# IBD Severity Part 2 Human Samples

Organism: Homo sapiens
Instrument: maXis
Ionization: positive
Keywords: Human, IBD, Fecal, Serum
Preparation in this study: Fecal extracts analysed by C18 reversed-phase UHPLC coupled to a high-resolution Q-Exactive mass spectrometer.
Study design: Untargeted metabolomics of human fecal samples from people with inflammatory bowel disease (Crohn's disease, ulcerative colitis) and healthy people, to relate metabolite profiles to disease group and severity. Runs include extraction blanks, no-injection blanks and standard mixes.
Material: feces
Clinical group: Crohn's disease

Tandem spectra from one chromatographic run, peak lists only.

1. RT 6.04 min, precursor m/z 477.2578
# MAJOR (over 15%)
467.266 / 450.265 / 449.256 / 447.248 / 432.252 / 431.246 / 415.282 / 414.242 / 413.239 / 395.222
# MINOR (up to 15%)
468.269 / 435.243 / 422.230 / 109.101

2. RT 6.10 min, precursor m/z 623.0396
# MAJOR (over 15%)
623.031 / 558.018 / 540.007 / 477.992 / 475.993 / 455.987 / 393.972
# MINOR (up to 15%)
559.013 / 541.012 / 457.983 / 415.973 / 413.977 / 331.957

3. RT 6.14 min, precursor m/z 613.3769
# MAJOR (over 15%)
613.370 / 553.350
# MINOR (up to 15%)
555.356 / 554.344 / 546.286 / 493.331 / 445.136 / 282.083 / 151.075 / 90.978

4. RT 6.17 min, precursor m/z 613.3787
# MAJOR (over 15%)
613.370 / 553.350
# MINOR (up to 15%)
611.345 / 611.245 / 555.346 / 554.350 / 493.334 / 491.096 / 478.092 / 469.331 / 215.141

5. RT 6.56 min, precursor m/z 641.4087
# MAJOR (over 15%)
641.409
# MINOR (up to 15%)
639.390 / 553.343 / 134.063

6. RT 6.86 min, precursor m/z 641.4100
# MAJOR (over 15%)
641.401
# MINOR (up to 15%)
574.308 / 553.355 / 539.280 / 355.029 / 125.040

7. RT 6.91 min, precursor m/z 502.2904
# MAJOR (over 15%)
452.276 / 451.273 / 434.266 / 433.263 / 415.252 / 397.243
# MINOR (up to 15%)
469.283 / 455.271 / 453.272 / 435.268 / 417.263 / 416.256 / 399.248 / 398.243

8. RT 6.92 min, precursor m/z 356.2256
# MAJOR (over 15%)
163.147 / 161.134 / 149.133 / 135.117 / 133.102 / 121.101 / 119.086 / 109.102 / 107.086 / 105.070 / 95.087 / 93.070 / 81.070 / 79.053

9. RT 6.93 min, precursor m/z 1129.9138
# MAJOR (over 15%)
360.298 / 359.295
# MINOR (up to 15%)
755.613 / 754.606 / 753.601 / 736.594 / 735.593 / 717.582 / 699.569 / 361.301 / 342.288 / 341.285 / 237.186 / 223.170

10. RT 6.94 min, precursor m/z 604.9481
# MAJOR (over 15%)
433.264 / 360.300 / 359.294 / 357.278 / 149.133
# MINOR (up to 15%)
416.255 / 415.249 / 341.287 / 323.276 / 195.138 / 167.107 / 163.148 / 123.118 / 83.087

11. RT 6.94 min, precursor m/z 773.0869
# MAJOR (over 15%)
400.291 / 399.288 / 359.296
# MINOR (up to 15%)
756.531 / 755.528 / 557.909 / 557.417 / 417.298 / 401.297 / 394.337 / 360.300 / 357.280 / 341.285

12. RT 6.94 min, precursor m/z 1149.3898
# MAJOR (over 15%)
776.596 / 775.583 / 773.578 / 773.078 / 772.578 / 400.293 / 399.287
# MINOR (up to 15%)
777.588 / 774.586 / 774.080 / 763.571 / 587.937 / 587.436 / 359.288

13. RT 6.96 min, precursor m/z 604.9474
# MAJOR (over 15%)
433.264 / 415.256 / 360.299 / 359.296 / 357.283 / 341.288 / 245.230
# MINOR (up to 15%)
361.304 / 263.203 / 249.183 / 235.171 / 177.164 / 135.116 / 83.086

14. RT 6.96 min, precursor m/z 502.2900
# MAJOR (over 15%)
452.277 / 451.274 / 434.266 / 433.263 / 416.253 / 415.252 / 397.242
# MINOR (up to 15%)
500.376 / 499.370 / 469.291 / 453.279 / 435.306 / 435.267 / 398.247

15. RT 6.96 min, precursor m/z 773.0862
# MAJOR (over 15%)
400.292 / 399.288 / 359.294
# MINOR (up to 15%)
755.526 / 737.059 / 557.924 / 557.409 / 417.296 / 401.293 / 399.788 / 394.329 / 360.301 / 341.284 / 149.129

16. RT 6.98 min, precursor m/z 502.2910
# MAJOR (over 15%)
452.276 / 451.273 / 434.264 / 433.263 / 416.256 / 415.253 / 397.239
# MINOR (up to 15%)
499.368 / 469.371 / 469.281 / 453.280 / 435.267 / 417.261 / 398.246

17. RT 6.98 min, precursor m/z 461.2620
# MAJOR (over 15%)
452.271 / 451.272 / 434.266 / 433.262 / 416.254 / 415.252 / 398.245 / 397.240
# MINOR (up to 15%)
399.247 / 165.092 / 149.133 / 107.088 / 101.061 / 81.070

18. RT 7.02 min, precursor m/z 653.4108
# MAJOR (over 15%)
653.402 / 553.352
# MINOR (up to 15%)
651.393 / 555.355 / 554.357 / 493.326

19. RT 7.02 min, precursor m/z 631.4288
# MAJOR (over 15%)
472.355 / 471.346 / 454.338 / 453.336 / 436.327 / 435.327 / 418.321 / 417.318 / 247.168 / 229.158 / 211.149 / 197.133 / 187.148 / 145.101

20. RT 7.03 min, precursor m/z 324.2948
# MAJOR (over 15%)
265.274 / 264.270
# MINOR (up to 15%)
252.267 / 136.931 / 96.080 / 95.050 / 93.070 / 82.066 / 81.070 / 79.052

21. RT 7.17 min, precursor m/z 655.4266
# MAJOR (over 15%)
653.403 / 554.354 / 553.343
# MINOR (up to 15%)
467.785 / 323.258

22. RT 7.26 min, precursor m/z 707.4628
# MAJOR (over 15%)
707.458
# MINOR (up to 15%)
500.825

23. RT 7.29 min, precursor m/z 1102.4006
# MAJOR (over 15%)
644.010 / 481.369
# MINOR (up to 15%)
894.984 / 660.018 / 645.024 / 645.001 / 482.362 / 226.950 / 155.068

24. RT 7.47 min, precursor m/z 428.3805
# MAJOR (over 15%)
151.075
# MINOR (up to 15%)
311.293 / 299.184 / 217.120 / 214.918 / 123.116 / 123.083 / 111.050 / 109.101 / 95.083 / 85.028

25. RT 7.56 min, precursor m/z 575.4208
# MAJOR (over 15%)
575.413
# MINOR (up to 15%)
572.043 / 519.296 / 318.215 / 304.904 / 233.142 / 141.064

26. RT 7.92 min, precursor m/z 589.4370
# MAJOR (over 15%)
135.000

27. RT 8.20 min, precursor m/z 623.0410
# MAJOR (over 15%)
623.033 / 558.020 / 540.007 / 477.989
# MINOR (up to 15%)
541.002 / 478.985 / 475.993 / 455.987 / 415.972 / 413.982 / 393.973 / 353.953 / 331.954 / 287.950

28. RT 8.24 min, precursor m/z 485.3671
# MAJOR (over 15%)
485.360

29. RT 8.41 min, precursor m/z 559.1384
# MAJOR (over 15%)
503.367 / 358.063 / 356.076 / 301.059 / 287.013 / 269.997 / 227.043 / 226.949 / 223.064 / 209.039 / 74.049

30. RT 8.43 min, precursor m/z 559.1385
# MAJOR (over 15%)
559.131
# MINOR (up to 15%)
358.069 / 357.067 / 355.072 / 301.059 / 300.074 / 299.067 / 287.004 / 285.013 / 283.048 / 227.043 / 225.046 / 224.064 / 223.069
